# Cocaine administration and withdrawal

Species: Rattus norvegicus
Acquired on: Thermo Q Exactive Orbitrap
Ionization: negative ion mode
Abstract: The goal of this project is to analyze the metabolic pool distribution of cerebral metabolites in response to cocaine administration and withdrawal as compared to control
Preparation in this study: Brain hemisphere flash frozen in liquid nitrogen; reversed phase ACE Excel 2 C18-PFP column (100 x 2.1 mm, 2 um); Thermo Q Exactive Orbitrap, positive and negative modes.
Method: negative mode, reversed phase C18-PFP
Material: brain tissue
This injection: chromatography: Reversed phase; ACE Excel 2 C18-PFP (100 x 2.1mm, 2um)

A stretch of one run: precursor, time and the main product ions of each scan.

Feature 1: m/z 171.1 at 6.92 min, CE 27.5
m/e	norm. int.
58.9	1
73.0	1
75.0	1
81.1	1
98.3	1
111.3	1
124.1	1
125.0	5
127.0	39
127.9	3
129.8	1
138.9	5
140.9	3
141.8	1
142.9	1
143.9	2
151.9	8
153.1	11
154.0	1
171.1	100

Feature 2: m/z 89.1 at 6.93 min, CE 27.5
m/e	norm. int.
88.1	10
89.0	100

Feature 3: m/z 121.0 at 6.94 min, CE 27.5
m/e	norm. int.
76.9	4
120.9	100

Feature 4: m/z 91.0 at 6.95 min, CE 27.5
m/e	norm. int.
59.0	5
61.1	1
71.0	9
89.0	4
90.8	100

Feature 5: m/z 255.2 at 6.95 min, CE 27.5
m/e	norm. int.
113.0	4
138.2	1
170.1	2
210.3	3
227.2	2
232.4	7
233.0	3
234.1	3
235.9	27
236.9	100
238.1	7
242.1	2
245.7	12
247.0	22
255.1	50

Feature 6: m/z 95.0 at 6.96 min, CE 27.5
m/e	norm. int.
94.9	100

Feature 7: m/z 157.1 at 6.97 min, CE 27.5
m/e	norm. int.
74.0	1
98.8	1
112.3	2
113.1	5
127.0	2
138.0	2
139.1	6
157.0	100

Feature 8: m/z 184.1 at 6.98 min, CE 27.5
m/e	norm. int.
57.1	11
69.0	20
83.0	9
89.0	56
94.8	7
96.9	7
101.0	10
109.1	19
111.2	10
112.2	5
121.0	10
127.1	9
137.2	4
139.0	100
139.9	19
141.1	23
151.2	7
155.0	9
165.1	60
165.9	5
167.2	10
168.9	7

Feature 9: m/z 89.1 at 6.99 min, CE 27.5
m/e	norm. int.
87.9	9
88.9	100

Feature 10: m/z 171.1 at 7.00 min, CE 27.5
m/e	norm. int.
70.2	1
71.0	1
81.1	1
82.9	1
97.2	1
98.9	2
106.1	1
109.1	1
115.2	1
125.1	3
127.1	49
128.4	1
129.1	1
139.0	1
142.0	2
142.9	1
149.0	1
152.1	4
153.1	23
154.0	6
163.0	2
171.0	100

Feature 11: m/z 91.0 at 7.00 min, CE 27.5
m/e	norm. int.
58.9	5
70.9	6
88.9	2
90.9	100

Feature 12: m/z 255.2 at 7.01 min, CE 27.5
m/e	norm. int.
139.1	4
172.1	2
178.1	1
183.1	1
193.1	3
194.9	4
196.1	1
198.4	1
209.8	2
210.9	5
212.1	2
232.6	7
235.9	15
236.8	100
237.9	13
245.0	4
246.3	23
246.9	14
255.0	27

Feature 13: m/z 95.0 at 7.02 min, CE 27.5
m/e	norm. int.
94.0	9
94.9	100

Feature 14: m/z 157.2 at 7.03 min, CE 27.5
m/e	norm. int.
85.0	1
100.9	1
113.0	7
127.1	1
137.0	1
139.0	6
140.0	2
157.0	100

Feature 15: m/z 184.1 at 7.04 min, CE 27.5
m/e	norm. int.
57.2	7
68.9	4
71.2	7
75.2	3
89.1	81
97.0	19
98.0	11
102.2	3
108.9	14
114.9	3
132.2	3
139.0	100
140.1	23
141.2	15
146.8	2
155.1	7
156.0	2
164.2	4
164.9	33
166.1	27
167.0	13
184.0	8

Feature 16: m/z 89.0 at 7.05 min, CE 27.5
m/e	norm. int.
88.0	10
89.0	100

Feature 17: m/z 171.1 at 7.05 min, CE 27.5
m/e	norm. int.
84.2	1
85.3	2
99.1	1
105.8	1
108.9	2
113.1	1
114.0	1
115.1	1
125.1	8
126.1	4
127.0	36
128.0	5
139.1	1
140.1	1
141.1	2
150.5	1
152.0	3
153.1	21
171.1	100

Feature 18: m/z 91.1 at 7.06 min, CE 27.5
m/e	norm. int.
59.0	6
70.9	8
89.0	4
91.0	100

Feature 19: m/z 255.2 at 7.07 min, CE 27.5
m/e	norm. int.
111.4	2
112.7	2
138.2	1
166.2	3
180.0	2
182.9	2
199.2	3
209.1	6
211.0	11
215.0	6
236.0	10
237.0	100
237.8	3
245.3	18
246.0	20
247.1	4
255.3	44

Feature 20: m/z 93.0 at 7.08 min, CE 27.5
m/e	norm. int.
92.9	100

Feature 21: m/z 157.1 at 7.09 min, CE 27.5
m/e	norm. int.
71.0	1
73.0	1
87.0	1
95.0	1
99.0	4
100.9	1
111.0	4
111.9	1
113.0	8
116.9	1
124.0	1
124.8	1
127.9	1
129.0	2
139.0	4
141.1	1
149.0	1
157.1	100

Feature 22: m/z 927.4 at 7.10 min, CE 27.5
m/e	norm. int.
819.8	100
831.3	52
872.5	55
897.2	28
900.7	42
907.0	35
907.7	30
909.3	92

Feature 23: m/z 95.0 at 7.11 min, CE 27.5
m/e	norm. int.
93.9	11
94.9	100

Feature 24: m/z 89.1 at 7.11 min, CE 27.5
m/e	norm. int.
88.1	8
88.9	100

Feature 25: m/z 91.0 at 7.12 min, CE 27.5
m/e	norm. int.
59.0	8
71.0	9
89.0	4
90.9	100

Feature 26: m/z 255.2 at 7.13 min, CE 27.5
m/e	norm. int.
82.9	4
101.0	1
121.1	1
139.1	4
154.1	2
192.2	2
197.1	4
198.8	6
209.8	2
211.0	11
223.0	3
225.3	4
227.3	2
233.2	3
235.9	12
237.0	100
237.9	14
240.1	3
245.3	5
246.0	45
246.9	8
255.2	24

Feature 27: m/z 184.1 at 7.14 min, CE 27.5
m/e	norm. int.
68.9	9
71.0	13
89.0	28
93.1	20
97.1	11
101.0	8
108.7	11
112.9	11
121.2	8
124.9	4
126.0	4
137.1	5
139.0	100
140.1	14
141.1	27
153.1	18
155.2	12
162.0	6
165.0	76
166.0	69
169.9	4
184.1	4

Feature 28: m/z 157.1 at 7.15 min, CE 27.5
m/e	norm. int.
71.1	1
100.9	1
111.2	3
112.1	1
112.9	11
127.0	1
129.0	1
139.1	8
157.0	100

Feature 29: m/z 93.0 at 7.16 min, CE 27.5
m/e	norm. int.
93.0	100

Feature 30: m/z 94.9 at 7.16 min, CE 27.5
m/e	norm. int.
94.1	9
95.0	100

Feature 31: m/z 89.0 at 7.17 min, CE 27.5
m/e	norm. int.
87.9	4
88.9	100

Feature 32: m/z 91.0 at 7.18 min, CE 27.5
m/e	norm. int.
59.0	5
70.9	6
89.0	3
90.9	100

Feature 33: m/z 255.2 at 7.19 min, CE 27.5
m/e	norm. int.
119.1	2
138.9	2
209.2	5
210.4	14
211.2	2
212.3	2
226.4	1
227.0	5
232.8	8
236.0	20
236.9	100
238.0	8
246.3	41
247.1	10
255.3	37

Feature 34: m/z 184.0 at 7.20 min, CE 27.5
m/e	norm. int.
57.0	4
69.0	5
89.0	57
93.0	10
96.9	3
101.1	9
109.0	12
111.6	3
113.1	3
123.1	11
125.0	3
127.1	2
137.1	2
139.0	100
140.0	14
141.2	13
148.1	3
155.1	7
165.1	63
166.0	16
167.0	5
184.2	9

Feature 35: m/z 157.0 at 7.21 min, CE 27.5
m/e	norm. int.
101.0	1
111.1	1
112.9	6
114.8	1
128.0	1
129.1	1
137.9	3
139.0	9
140.9	1
157.0	100

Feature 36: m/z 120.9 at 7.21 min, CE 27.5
m/e	norm. int.
77.0	6
93.0	1
121.0	100

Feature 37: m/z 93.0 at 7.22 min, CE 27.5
m/e	norm. int.
92.9	100

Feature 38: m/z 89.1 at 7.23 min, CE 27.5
m/e	norm. int.
71.1	1
88.9	100

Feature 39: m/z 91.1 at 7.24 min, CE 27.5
m/e	norm. int.
59.0	5
71.0	6
89.0	5
90.9	100

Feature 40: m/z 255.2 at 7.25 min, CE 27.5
m/e	norm. int.
93.2	4
107.2	3
112.9	3
169.1	7
175.1	3
193.0	3
210.1	7
211.0	8
223.2	1
232.0	2
236.1	21
237.0	100
237.9	5
243.0	4
245.7	15
246.6	16
255.3	47

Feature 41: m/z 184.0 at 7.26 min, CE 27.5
m/e	norm. int.
57.1	3
68.7	8
84.0	5
89.0	30
91.9	7
97.1	3
101.0	7
109.0	12
110.2	4
111.2	4
119.2	2
125.1	14
126.2	10
135.2	14
137.1	8
139.0	100
139.8	24
151.2	2
153.8	5
155.3	26
165.1	96
166.0	24

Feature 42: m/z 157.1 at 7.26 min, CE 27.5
m/e	norm. int.
85.0	2
94.1	1
95.2	2
99.0	2
101.0	4
111.0	1
111.9	1
113.0	10
114.1	1
128.9	1
138.1	1
139.1	6
147.8	1
157.0	100

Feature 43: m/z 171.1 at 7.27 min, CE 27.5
m/e	norm. int.
60.0	1
71.1	1
73.0	1
97.1	2
97.8	1
99.8	1
106.2	2
109.2	1
111.1	1
113.1	1
124.7	1
126.9	37
127.9	3
138.0	1
138.9	1
142.1	1
152.0	2
153.2	22
154.0	6
154.8	2
155.9	2
171.0	100

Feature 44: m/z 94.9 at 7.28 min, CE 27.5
m/e	norm. int.
93.8	10
94.9	100

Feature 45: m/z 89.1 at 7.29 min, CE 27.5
m/e	norm. int.
87.9	8
88.9	100

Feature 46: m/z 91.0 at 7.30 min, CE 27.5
m/e	norm. int.
59.0	5
70.9	7
88.8	4
90.9	100

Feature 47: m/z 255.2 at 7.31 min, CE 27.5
m/e	norm. int.
136.8	2
148.3	2
183.0	4
192.2	3
195.0	2
210.2	1
211.0	16
226.3	8
232.0	3
234.0	9
236.8	100
238.0	4
243.0	5
245.7	33
246.8	11
255.2	23

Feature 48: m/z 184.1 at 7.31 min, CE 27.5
m/e	norm. int.
59.0	4
69.1	8
89.0	41
93.1	2
94.9	4
96.7	2
97.4	13
109.1	21
121.0	10
123.3	2
139.0	57
140.0	8
141.1	24
152.9	7
154.0	3
155.0	13
157.1	6
165.0	100
165.9	9
167.0	2
176.0	8
183.9	3

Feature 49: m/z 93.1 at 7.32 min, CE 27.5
m/e	norm. int.
74.9	1
93.0	100

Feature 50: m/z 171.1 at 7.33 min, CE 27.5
m/e	norm. int.
72.8	1
83.2	1
99.0	2
100.6	1
109.1	3
111.0	6
112.2	1
125.3	16
126.1	10
127.0	31
140.0	2
141.0	6
142.2	2
143.1	1
144.0	6
150.1	1
152.0	9
153.0	30
154.0	1
156.0	5
158.6	5
171.0	100

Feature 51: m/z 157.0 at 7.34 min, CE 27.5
m/e	norm. int.
111.1	1
112.9	9
114.2	1
128.9	1
139.0	6
157.1	100

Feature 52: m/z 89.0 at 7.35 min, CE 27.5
m/e	norm. int.
87.9	8
89.0	100

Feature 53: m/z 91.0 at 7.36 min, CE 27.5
m/e	norm. int.
58.9	4
71.0	7
89.0	4
90.9	100

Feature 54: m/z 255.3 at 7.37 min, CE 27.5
m/e	norm. int.
110.9	7
113.1	2
139.8	2
208.2	1
211.0	14
212.0	2
223.3	4
226.9	8
227.9	9
232.1	7
236.9	100
238.0	12
238.6	2
242.3	3
245.9	24
255.2	33

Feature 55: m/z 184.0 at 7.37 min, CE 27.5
m/e	norm. int.
69.1	16
73.1	5
89.0	93
100.9	6
109.0	7
111.0	5
121.2	10
123.2	7
124.9	8
127.3	7
139.0	79
140.1	12
141.0	22
152.9	5
154.1	14
155.0	15
165.0	100
166.1	12
173.9	21
175.0	6
176.0	9
184.2	6

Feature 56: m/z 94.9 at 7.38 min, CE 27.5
m/e	norm. int.
93.8	8
95.0	100

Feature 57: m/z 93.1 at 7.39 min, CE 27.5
m/e	norm. int.
92.9	100

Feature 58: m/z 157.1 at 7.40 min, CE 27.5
m/e	norm. int.
59.0	1
84.9	1
95.0	1
100.9	1
111.1	1
112.3	1
113.0	7
138.2	1
139.1	7
157.1	100

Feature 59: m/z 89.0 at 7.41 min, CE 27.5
m/e	norm. int.
88.1	13
89.0	100

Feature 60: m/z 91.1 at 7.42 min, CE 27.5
m/e	norm. int.
59.0	4
70.9	8
88.9	5
91.0	100

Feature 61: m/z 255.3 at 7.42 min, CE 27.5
m/e	norm. int.
113.0	1
125.8	2
137.0	7
157.2	5
179.0	4
180.2	1
183.0	2
193.3	2
197.2	2
209.0	1
211.0	8
223.9	3
232.9	3
235.9	10
236.9	100
237.8	7
241.6	6
245.2	5
246.3	12
246.9	11
247.5	2
255.2	29

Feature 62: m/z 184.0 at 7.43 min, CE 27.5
m/e	norm. int.
57.2	9
68.9	4
80.9	7
88.8	43
93.0	13
97.2	5
101.0	8
101.8	8
108.9	4
111.1	9
112.9	15
121.1	5
125.0	7
138.9	100
140.1	9
141.1	6
155.2	20
156.9	4
164.5	6
165.1	63
165.9	13
175.4	9

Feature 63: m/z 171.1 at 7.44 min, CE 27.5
m/e	norm. int.
59.2	2
70.9	1
72.0	1
85.1	1
97.1	2
98.1	1
99.1	1
108.8	1
113.0	3
125.1	4
126.2	4
126.9	18
127.9	3
141.0	2
142.3	1
151.9	2
153.0	26
154.1	6
171.0	100
